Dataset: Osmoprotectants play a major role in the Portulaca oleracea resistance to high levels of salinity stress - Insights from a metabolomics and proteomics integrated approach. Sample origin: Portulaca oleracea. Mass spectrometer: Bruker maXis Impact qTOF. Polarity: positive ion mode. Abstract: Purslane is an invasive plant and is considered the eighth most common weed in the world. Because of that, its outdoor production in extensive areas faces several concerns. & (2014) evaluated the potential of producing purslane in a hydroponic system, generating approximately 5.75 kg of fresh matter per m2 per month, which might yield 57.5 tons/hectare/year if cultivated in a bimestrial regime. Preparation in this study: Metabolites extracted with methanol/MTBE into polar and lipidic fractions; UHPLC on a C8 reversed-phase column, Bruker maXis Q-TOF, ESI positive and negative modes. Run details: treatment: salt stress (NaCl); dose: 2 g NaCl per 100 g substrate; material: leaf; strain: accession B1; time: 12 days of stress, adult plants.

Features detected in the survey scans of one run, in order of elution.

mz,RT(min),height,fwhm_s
787.577,12.25,1.4e3,17
913.658,12.25,9.0e2,9
523.863,12.25,8.6e2,15
797.241,12.25,8.6e2,7
983.699,12.25,8.5e2,10
471.793,12.26,1.2e3,7
836.607,12.27,7.9e2,4
839.097,12.28,8.2e2,9
505.852,12.29,1.2e3,200
1013.764,12.30,8.3e2,4
758.881,12.31,1.3e3,55
681.489,12.31,8.5e2,3
711.601,12.31,7.3e2,10
714.564,12.32,9.2e2,9
751.533,12.32,7.8e2,12
300.894,12.33,1.1e3,12
896.638,12.33,9.9e2,26
486.303,12.33,7.5e2,4
954.679,12.34,9.0e2,8
489.804,12.35,7.6e2,7
1521.963,12.35,7.2e2,8
473.827,12.35,8.7e2,4
700.506,12.35,8.5e2,5
433.330,12.37,9.4e2,11
782.641,12.37,9.0e2,10
984.201,12.38,7.9e2,6
438.377,12.39,9.0e2,9
367.112,12.39,8.4e2,9
777.895,12.39,7.6e2,3
706.646,12.39,7.2e2,8
816.923,12.40,8.5e2,23
838.595,12.40,8.4e2,30
397.381,12.40,9.7e2,21
739.199,12.40,9.0e2,17
997.797,12.40,7.7e2,9
700.840,12.41,7.7e2,8
797.241,12.42,7.4e2,7
897.137,12.43,9.2e2,22
344.226,12.43,9.0e2,9
468.388,12.43,8.0e2,9
891.722,12.43,7.7e2,5
864.628,12.44,1.4e3,14
787.576,12.44,7.2e2,5
913.658,12.45,7.4e2,6
473.828,12.46,8.3e2,5
836.270,12.48,1.2e3,4
353.264,12.48,9.8e2,6
397.270,12.48,8.5e2,3
719.853,12.49,8.2e2,21
377.324,12.49,7.6e2,11
722.512,12.49,7.3e2,11
809.575,12.50,9.6e2,9
778.566,12.50,8.6e2,4
458.261,12.51,1.0e3,17
913.656,12.51,8.1e2,12
367.113,12.52,8.7e2,4
758.548,12.52,7.7e2,10
549.404,12.53,1.0e3,7
378.898,12.53,9.7e2,8
1521.965,12.53,7.8e2,10
911.650,12.55,1.0e3,13
890.720,12.55,1.3e3,16
1014.769,12.58,8.0e2,4
397.270,12.59,8.4e2,22
681.490,12.60,9.1e2,14
797.575,12.60,7.7e2,4
308.191,12.61,7.2e2,3
550.626,12.62,8.0e2,6
1071.260,12.64,9.2e2,5
363.311,12.64,7.4e2,3
700.840,12.65,1.2e3,23
739.534,12.65,9.5e2,12
482.403,12.65,9.2e2,29
430.911,12.65,9.1e2,8
780.555,12.65,1.0e3,3
491.836,12.66,1.3e3,20
810.077,12.66,9.3e2,12
722.512,12.66,8.3e2,7
300.894,12.67,9.1e2,20
300.929,12.67,8.1e2,3
865.688,12.68,8.8e2,4
836.605,12.68,8.7e2,4
758.546,12.69,9.2e2,7
1041.741,12.69,7.7e2,6
998.797,12.69,7.4e2,15
739.199,12.70,8.1e2,9
759.217,12.70,1.2e3,99
896.636,12.70,9.4e2,23
297.240,12.70,7.3e2,4
984.201,12.71,1.2e3,16
797.910,12.73,8.3e2,6
809.573,12.74,1.0e3,11
681.158,12.75,9.8e2,8
353.265,12.75,8.9e2,18
367.111,12.75,8.4e2,9
359.314,12.75,7.8e2,2
664.461,12.75,7.4e2,7
1013.221,12.76,8.2e2,7
720.187,12.77,9.8e2,26
839.095,12.78,9.6e2,6
549.404,12.79,7.7e2,18
388.252,12.80,9.0e2,19
1042.239,12.80,8.1e2,9
868.117,12.81,8.7e2,28
780.554,12.81,7.9e2,7
739.200,12.82,9.2e2,4
719.852,12.82,8.3e2,4
654.330,12.82,8.0e2,3
533.528,12.82,7.5e2,4
324.151,12.83,1.1e3,22
354.281,12.83,9.2e2,7
371.226,12.83,8.6e2,7
836.605,12.84,8.4e2,7
523.862,12.84,7.7e2,3
758.546,12.85,8.5e2,4
983.697,12.85,8.5e2,5
479.515,12.85,7.5e2,7
489.803,12.86,8.3e2,8
661.812,12.86,7.4e2,6
356.908,12.88,1.4e3,19
300.894,12.88,9.8e2,10
715.575,12.88,9.4e2,8
458.260,12.88,8.0e2,4
797.241,12.88,7.3e2,8
719.853,12.89,9.8e2,10
461.360,12.89,9.1e2,33
894.310,12.89,8.5e2,6
836.270,12.90,8.0e2,8
913.658,12.90,8.0e2,11
700.506,12.90,7.9e2,8
751.533,12.91,1.1e3,40
955.180,12.91,7.5e2,18
703.564,12.92,1.0e3,15
777.892,12.93,8.9e2,13
778.561,12.94,8.6e2,3
308.193,12.94,8.1e2,8
409.381,12.95,1.0e3,29
810.076,12.95,8.0e2,10
998.797,12.97,1.2e3,53
523.861,12.97,9.9e2,5
664.462,12.98,9.0e2,38
700.839,12.99,1.1e3,36
661.811,12.99,9.0e2,3
297.241,12.99,7.8e2,12
792.595,13.00,9.9e2,11
486.304,13.00,9.7e2,28
300.894,13.00,9.8e2,33
681.489,13.00,9.2e2,29
522.595,13.00,7.4e2,7
867.616,13.01,1.2e3,76
433.330,13.01,8.4e2,23
1521.964,13.01,8.2e2,10
926.158,13.01,8.1e2,6
470.330,13.02,1.2e3,10
954.679,13.02,9.1e2,34
835.936,13.02,8.2e2,3
897.138,13.03,1.2e3,14
797.575,13.03,9.1e2,21
758.546,13.03,9.0e2,5
680.477,13.04,7.7e2,4
681.634,13.05,1.4e3,53
770.668,13.05,1.2e3,16
955.181,13.05,1.1e3,4
803.570,13.05,8.1e2,5
984.200,13.05,8.0e2,24
397.270,13.05,8.0e2,4
1012.719,13.05,7.8e2,9
458.260,13.06,7.7e2,5
297.241,13.06,7.6e2,5
549.403,13.06,7.5e2,10
980.801,13.07,1.4e3,32
1013.220,13.07,8.2e2,3
1014.770,13.10,1.2e3,56
306.893,13.10,8.8e2,10
430.910,13.10,8.4e2,2
507.509,13.10,7.9e2,5
369.347,13.12,9.0e2,4
509.846,13.12,8.2e2,2
925.658,13.13,9.2e2,19
438.377,13.13,8.9e2,16
1042.240,13.13,8.6e2,3
470.330,13.14,1.2e3,29
722.513,13.14,1.1e3,2
308.193,13.14,7.3e2,5
874.965,13.15,8.9e2,8
523.862,13.15,9.5e2,8
809.575,13.15,9.0e2,16
384.368,13.16,1.0e3,17
424.896,13.16,8.4e2,4
868.117,13.16,7.8e2,6
896.636,13.18,1.1e3,7
699.605,13.18,8.2e2,7
817.257,13.18,7.9e2,11
836.268,13.18,7.8e2,8
686.589,13.19,1.2e3,41
981.804,13.19,9.6e2,34
839.097,13.19,9.4e2,14
430.911,13.19,9.1e2,3
700.505,13.19,1.2e3,8
913.658,13.20,8.0e2,7
797.574,13.21,1.0e3,7
739.199,13.21,8.6e2,6
468.387,13.21,8.4e2,17
367.111,13.22,1.2e3,15
955.180,13.22,8.9e2,7
473.826,13.23,1.1e3,5
816.919,13.23,7.8e2,3
315.155,13.23,7.7e2,10
359.313,13.23,7.6e2,3
855.616,13.24,9.6e2,9
777.893,13.24,8.9e2,14
433.329,13.24,8.6e2,6
1013.767,13.25,1.5e3,46
1012.718,13.25,8.8e2,3
926.158,13.25,8.1e2,10
431.238,13.25,7.8e2,4
703.563,13.28,9.1e2,33
369.348,13.28,7.4e2,4
752.032,13.28,7.2e2,9
855.281,13.29,7.7e2,3
329.003,13.29,1.4e3,25
930.841,13.29,9.1e2,9
623.028,13.29,7.2e2,6
353.264,13.30,1.1e3,32
955.179,13.30,8.0e2,2
430.910,13.31,1.2e3,22
797.574,13.31,9.3e2,6
1041.740,13.31,8.0e2,4
361.026,13.32,7.4e2,3
713.559,13.33,9.0e2,22
838.595,13.34,1.0e3,32
339.343,13.34,1.3e3,73
758.548,13.34,9.0e2,18
505.850,13.35,1.3e3,35
344.226,13.35,1.0e3,37
836.604,13.35,9.1e2,8
482.403,13.35,8.7e2,13
308.192,13.35,8.0e2,4
681.158,13.36,9.2e2,2
855.949,13.36,8.6e2,10
489.805,13.36,7.8e2,3
809.575,13.37,8.7e2,15
797.910,13.37,8.1e2,10
306.893,13.39,8.6e2,11
758.219,13.39,8.6e2,11
433.327,13.39,8.1e2,6
926.156,13.39,7.9e2,8
297.241,13.39,7.8e2,14
954.677,13.40,7.9e2,17
720.187,13.41,1.1e3,9
997.793,13.41,1.1e3,74
507.510,13.41,8.1e2,14
839.095,13.42,9.8e2,25
780.554,13.42,8.2e2,16
384.369,13.42,7.4e2,3
1521.958,13.43,7.5e2,10
491.835,13.44,9.7e2,26
894.646,13.44,7.7e2,3
623.449,13.44,7.2e2,6
1013.220,13.45,8.2e2,4
719.852,13.46,1.0e3,25
810.076,13.46,9.1e2,21
486.305,13.46,9.1e2,6
424.893,13.46,8.3e2,9
781.054,13.46,7.7e2,24
473.826,13.47,9.5e2,9
523.862,13.47,8.0e2,10
1041.738,13.49,7.4e2,4
925.656,13.50,7.5e2,7
980.803,13.51,7.8e2,4
777.894,13.52,8.4e2,7
739.533,13.53,1.1e3,55
531.846,13.53,7.6e2,2
872.571,13.53,7.2e2,12
345.132,13.54,1.3e3,86
797.238,13.54,7.9e2,2
1012.719,13.54,7.6e2,2
874.963,13.54,1.1e3,13
817.259,13.54,7.4e2,5
868.118,13.55,1.1e3,8
388.252,13.55,9.3e2,30
482.402,13.55,7.7e2,5
955.179,13.56,8.4e2,5
662.143,13.56,8.3e2,7
994.845,13.57,1.4e3,54
894.738,13.57,1.1e3,12
717.580,13.57,8.2e2,5
984.201,13.57,7.6e2,11
855.951,13.59,9.4e2,9
739.868,13.59,8.0e2,4
867.614,13.59,9.4e2,24
700.503,13.59,7.2e2,2
780.552,13.60,8.8e2,8
522.596,13.61,8.1e2,9
1042.241,13.61,7.7e2,9
836.605,13.61,7.2e2,13
722.511,13.62,1.1e3,17
308.191,13.62,7.5e2,8
550.626,13.62,7.3e2,9
816.921,13.63,1.1e3,27
523.862,13.63,1.0e3,5
700.599,13.64,8.8e2,17
898.694,13.64,9.9e2,12
700.839,13.64,9.7e2,16
797.575,13.64,7.9e2,13
915.667,13.65,1.0e3,14
693.491,13.65,8.0e2,8
778.227,13.66,8.6e2,12
897.689,13.67,1.5e3,11
344.226,13.67,9.5e2,26
367.111,13.67,8.8e2,4
720.185,13.68,1.1e3,23
664.460,13.68,1.0e3,35
809.572,13.69,9.5e2,24
933.005,13.69,8.3e2,5
703.540,13.69,1.2e3,10
361.025,13.70,8.4e2,8
751.531,13.72,7.8e2,15
681.155,13.72,7.8e2,6
838.593,13.73,9.8e2,7
700.506,13.73,9.1e2,11
377.324,13.74,8.0e2,8
306.892,13.74,1.1e3,23
482.403,13.74,1.1e3,21
926.159,13.74,8.6e2,9
954.677,13.74,7.8e2,7
531.846,13.75,1.5e3,2
345.130,13.75,1.4e3,22
897.137,13.75,1.0e3,45
523.861,13.75,9.5e2,4
509.847,13.75,8.3e2,4
832.234,13.76,8.3e2,5
778.562,13.77,8.0e2,7
758.880,13.78,1.0e3,29
353.264,13.78,9.0e2,8
781.052,13.78,8.6e2,9
369.348,13.79,8.6e2,13
473.824,13.79,8.4e2,4
495.829,13.79,7.6e2,7
778.226,13.80,9.2e2,4
368.423,13.80,8.2e2,11
700.604,13.80,8.0e2,3
955.177,13.81,8.1e2,13
486.304,13.82,7.5e2,6
507.546,13.82,7.5e2,6
654.327,13.83,7.5e2,7
855.616,13.84,9.0e2,12
739.198,13.84,8.2e2,7
378.898,13.84,8.1e2,15
297.877,13.84,7.7e2,7
297.242,13.85,1.1e3,5
1014.771,13.85,7.2e2,13
379.011,13.86,1.2e3,8
388.253,13.86,8.6e2,4
1071.261,13.86,8.5e2,6
509.846,13.86,8.0e2,8
777.893,13.87,8.7e2,10
816.588,13.87,7.4e2,9
681.489,13.88,1.1e3,13
874.964,13.88,9.2e2,12
507.548,13.89,1.1e3,9
339.343,13.89,1.1e3,28
719.852,13.89,9.4e2,22
438.376,13.89,7.6e2,9
722.510,13.89,9.1e2,10
353.264,13.90,8.9e2,3
752.036,13.90,7.4e2,8
513.838,13.91,1.1e3,15
956.858,13.91,1.0e3,20
758.546,13.92,9.0e2,13
778.563,13.93,9.0e2,8
433.329,13.94,1.0e3,15
896.635,13.94,8.7e2,11
839.095,13.94,1.0e3,28
894.309,13.94,7.8e2,11
468.387,13.94,7.5e2,10
421.474,13.95,8.6e2,9
797.908,13.97,1.0e3,14
367.111,13.97,9.2e2,33
810.073,13.97,8.7e2,7
550.624,13.97,7.7e2,3
499.524,13.98,1.2e3,10
662.143,13.98,1.0e3,10
868.115,13.98,9.0e2,18
836.268,13.98,8.6e2,10
838.593,13.99,1.1e3,6
522.594,13.99,8.7e2,13
300.893,13.99,7.6e2,7
388.252,13.99,1.1e3,8
780.552,14.00,9.4e2,37
297.241,14.00,7.3e2,9
816.921,14.01,1.0e3,24
290.182,14.01,7.3e2,5
778.227,14.02,1.2e3,11
933.004,14.02,8.2e2,7
817.601,14.02,7.8e2,8
702.561,14.02,7.7e2,8
955.179,14.02,7.2e2,8
1042.240,14.03,9.6e2,12
503.477,14.03,8.9e2,8
